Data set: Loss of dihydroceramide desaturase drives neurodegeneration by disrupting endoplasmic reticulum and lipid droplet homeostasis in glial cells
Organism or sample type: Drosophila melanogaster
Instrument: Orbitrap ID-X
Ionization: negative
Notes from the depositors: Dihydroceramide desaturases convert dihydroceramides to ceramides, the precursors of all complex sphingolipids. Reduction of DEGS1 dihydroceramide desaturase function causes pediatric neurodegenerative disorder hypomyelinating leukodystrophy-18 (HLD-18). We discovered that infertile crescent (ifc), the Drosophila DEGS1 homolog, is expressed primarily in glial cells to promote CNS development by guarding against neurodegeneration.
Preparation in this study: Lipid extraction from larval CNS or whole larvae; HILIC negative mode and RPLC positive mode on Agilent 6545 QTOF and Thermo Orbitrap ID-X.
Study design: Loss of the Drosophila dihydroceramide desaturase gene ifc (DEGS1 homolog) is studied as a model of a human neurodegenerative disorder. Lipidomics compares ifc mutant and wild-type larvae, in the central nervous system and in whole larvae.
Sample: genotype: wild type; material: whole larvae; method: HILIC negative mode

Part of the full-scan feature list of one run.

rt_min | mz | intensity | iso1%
4.80 | 114.056 | 8.0e6 | 0
4.81 | 178.037 | 2.1e5 | 6
4.83 | 94.981 | 5.2e5 | -
4.85 | 215.033 | 3.8e5 | 4
4.85 | 89.024 | 2.5e5 | -
4.86 | 195.051 | 8.5e5 | 6
4.87 | 116.072 | 2.4e5 | -
4.88 | 94.981 | 5.9e5 | -
4.91 | 282.084 | 6.3e5 | 8
4.91 | 94.981 | 6.2e5 | -
4.91 | 93.009 | 3.5e5 | -
4.91 | 78.959 | 2.3e5 | -
4.93 | 110.985 | 4.3e5 | -
4.94 | 93.009 | 3.4e5 | -
4.95 | 114.056 | 1.7e6 | 5
4.98 | 180.067 | 4.6e6 | -
4.99 | 89.024 | 2.2e5 | -
5.00 | 110.985 | 4.3e5 | 1
5.00 | 114.056 | 1.2e6 | -
5.00 | 93.010 | 3.2e5 | -
5.02 | 94.981 | 6.8e5 | -
5.02 | 128.035 | 2.0e5 | -
5.03 | 180.062 | 2.9e5 | -
5.03 | 89.024 | 2.5e5 | -
5.05 | 180.071 | 4.4e5 | -
5.05 | 202.079 | 2.6e5 | -
5.05 | 180.062 | 5.4e5 | -
5.08 | 119.050 | 1.2e6 | -
5.08 | 361.140 | 7.8e5 | 34
5.08 | 94.981 | 5.7e5 | -
5.08 | 180.067 | 7.1e7 | 11
5.08 | 341.171 | 3.4e5 | 20
5.09 | 163.040 | 1.6e6 | 9
5.09 | 93.035 | 5.6e5 | 8
5.09 | 522.248 | 3.0e5 | 26
5.09 | 181.064 | 2.4e5 | 12
5.10 | 119.050 | 1.2e6 | 8
5.11 | 180.071 | 4.8e5 | 9
5.11 | 89.024 | 2.2e5 | -
5.12 | 164.039 | 6.2e5 | -
5.13 | 94.981 | 5.2e5 | -
5.15 | 89.024 | 2.2e5 | -
5.16 | 164.039 | 9.0e5 | 5
5.18 | 94.981 | 5.9e5 | -
5.22 | 94.981 | 5.9e5 | -
5.25 | 93.009 | 3.1e5 | -
5.26 | 94.981 | 6.2e5 | -
5.27 | 114.056 | 4.1e5 | -
5.27 | 93.009 | 3.1e5 | -
5.29 | 94.981 | 6.1e5 | -
5.29 | 89.024 | 2.6e5 | -
5.30 | 93.009 | 3.4e5 | -
5.31 | 94.981 | 6.8e5 | -
5.32 | 114.056 | 3.3e5 | -
5.36 | 360.129 | 2.5e5 | 14
5.36 | 71.014 | 2.3e5 | -
5.37 | 124.007 | 1.0e6 | -
5.37 | 94.981 | 6.9e5 | -
5.38 | 89.024 | 5.1e5 | -
5.38 | 113.024 | 4.3e5 | -
5.38 | 101.024 | 4.2e5 | -
5.38 | 93.009 | 3.1e5 | -
5.38 | 161.046 | 2.1e5 | -
5.39 | 124.007 | 1.4e6 | -
5.40 | 94.981 | 6.1e5 | -
5.40 | 89.025 | 4.9e5 | -
5.41 | 94.981 | 6.4e5 | -
5.41 | 89.024 | 5.4e5 | -
5.42 | 101.024 | 4.5e5 | -
5.42 | 93.009 | 2.7e5 | -
5.44 | 124.007 | 1.6e6 | 2
5.44 | 367.105 | 6.1e5 | 9
5.44 | 113.024 | 4.4e5 | -
5.44 | 101.024 | 4.3e5 | -
5.44 | 143.035 | 3.3e5 | -
5.48 | 94.981 | 5.8e5 | -
5.49 | 118.051 | 6.9e5 | -
5.51 | 118.051 | 1.2e6 | -
5.51 | 143.035 | 2.5e5 | -
5.52 | 113.024 | 3.4e5 | -
5.53 | 89.025 | 4.8e5 | -
5.54 | 118.051 | 1.3e6 | 5
5.57 | 118.051 | 1.4e6 | 5
5.57 | 94.981 | 6.9e5 | -
5.60 | 346.055 | 7.9e6 | 11
5.60 | 526.120 | 6.2e5 | 13
5.60 | 693.121 | 3.9e5 | 21
5.60 | 202.079 | 3.6e5 | -
5.60 | 128.035 | 2.2e5 | -
5.60 | 94.981 | 7.9e5 | -
5.60 | 93.009 | 4.0e5 | -
5.61 | 118.051 | 1.1e6 | -
5.63 | 202.079 | 3.2e5 | -
5.65 | 143.035 | 2.3e5 | -
5.66 | 188.057 | 2.7e5 | -
5.66 | 94.981 | 7.2e5 | -
5.66 | 89.024 | 5.7e5 | -
5.66 | 71.014 | 2.8e5 | -
5.68 | 179.056 | 9.3e5 | 6
5.68 | 71.014 | 3.5e5 | -
5.68 | 188.056 | 3.2e5 | 6
5.69 | 94.981 | 6.8e5 | -
5.69 | 89.024 | 6.2e5 | 4
5.69 | 93.009 | 3.3e5 | -
5.70 | 117.019 | 2.6e5 | -
5.70 | 161.045 | 2.6e5 | -
5.70 | 146.046 | 1.4e6 | 5
5.70 | 71.014 | 3.5e5 | -
5.71 | 101.024 | 4.6e5 | 5
5.72 | 113.024 | 4.9e5 | 6
5.72 | 71.014 | 3.5e5 | 3
5.73 | 143.035 | 3.8e5 | 7
5.73 | 146.046 | 4.4e6 | -
5.73 | 101.024 | 5.0e5 | 4
5.74 | 117.019 | 2.2e6 | -
5.75 | 89.024 | 6.3e5 | -
5.76 | 117.019 | 4.4e6 | -
5.76 | 71.014 | 3.0e5 | -
5.77 | 94.981 | 5.3e5 | -
5.77 | 113.024 | 4.2e5 | -
5.77 | 101.024 | 4.2e5 | -
5.77 | 102.056 | 3.8e5 | -
5.77 | 128.035 | 8.0e5 | -
5.78 | 88.040 | 3.1e5 | -
5.79 | 94.981 | 5.4e5 | -
5.80 | 88.040 | 9.3e5 | -
5.81 | 146.046 | 8.4e6 | 0
5.81 | 88.041 | 1.2e6 | 5
5.81 | 102.056 | 5.6e5 | -
5.82 | 88.040 | 1.7e6 | 4
5.83 | 146.046 | 8.8e6 | 6
5.83 | 128.035 | 1.1e6 | 5
5.83 | 102.056 | 5.5e5 | -
5.83 | 152.534 | 2.0e5 | 12
5.84 | 117.019 | 7.4e6 | 4
5.84 | 306.076 | 3.8e6 | 10
5.84 | 88.040 | 3.2e6 | 2
5.84 | 114.056 | 2.4e5 | -
5.84 | 128.035 | 1.0e6 | 5
5.84 | 73.029 | 4.3e5 | -
5.85 | 154.062 | 1.7e6 | -
5.87 | 73.029 | 3.9e5 | -
5.90 | 88.040 | 4.2e6 | 4
5.90 | 94.981 | 4.7e5 | -
5.92 | 146.046 | 5.6e6 | -
5.93 | 117.019 | 4.4e6 | -
5.94 | 154.062 | 5.0e6 | -
5.94 | 88.040 | 3.4e6 | 0
5.94 | 93.046 | 2.3e5 | -
5.95 | 174.041 | 1.8e6 | 6
5.96 | 94.981 | 4.3e5 | -
5.96 | 155.065 | 3.6e5 | 3
5.97 | 346.055 | 2.2e5 | 8
6.00 | 94.981 | 4.8e5 | -
6.03 | 117.019 | 1.2e6 | 4
6.06 | 94.981 | 5.2e5 | -
6.06 | 93.009 | 3.2e5 | -
6.07 | 131.046 | 4.7e5 | -
6.08 | 145.062 | 1.9e6 | -
6.08 | 132.030 | 6.8e5 | 4
6.08 | 88.040 | 6.7e5 | -
6.11 | 132.030 | 5.8e5 | -
6.11 | 93.009 | 2.8e5 | -
6.12 | 113.036 | 2.3e5 | 4
6.14 | 131.046 | 1.6e6 | 0
6.15 | 171.006 | 3.3e6 | -
6.15 | 113.036 | 2.2e5 | -
6.16 | 662.104 | 2.6e5 | 20
6.17 | 117.019 | 4.5e5 | -
6.17 | 146.065 | 4.3e5 | 3
6.18 | 147.030 | 2.0e6 | -
6.20 | 145.062 | 7.9e6 | 5
6.20 | 171.006 | 5.9e6 | 3
6.20 | 127.051 | 7.7e5 | -
6.20 | 343.019 | 7.3e5 | 5
6.20 | 88.040 | 5.2e5 | -
6.20 | 128.035 | 4.5e5 | -
6.22 | 487.179 | 4.0e5 | 17
6.23 | 129.019 | 1.4e6 | -
6.25 | 513.124 | 5.2e5 | 12
6.26 | 341.108 | 2.7e6 | -
6.27 | 147.030 | 1.8e7 | 0
6.28 | 145.062 | 2.6e6 | -
6.28 | 303.053 | 2.8e5 | 8
6.29 | 129.019 | 2.2e6 | 6
6.29 | 96.970 | 1.2e6 | -
6.29 | 145.014 | 7.9e5 | 5
6.29 | 342.112 | 2.7e5 | 17
6.30 | 147.030 | 1.8e7 | 6
6.30 | 101.024 | 3.5e5 | -
6.32 | 88.040 | 6.5e5 | -
6.32 | 78.959 | 2.4e5 | -
6.34 | 96.970 | 1.7e6 | -
6.34 | 244.059 | 5.7e5 | 5
6.34 | 182.059 | 4.7e5 | 5
6.34 | 78.959 | 2.5e5 | -
6.36 | 129.019 | 1.8e6 | -
6.36 | 74.025 | 3.0e5 | 2
6.38 | 104.035 | 6.0e5 | -
6.38 | 74.025 | 3.5e5 | 2
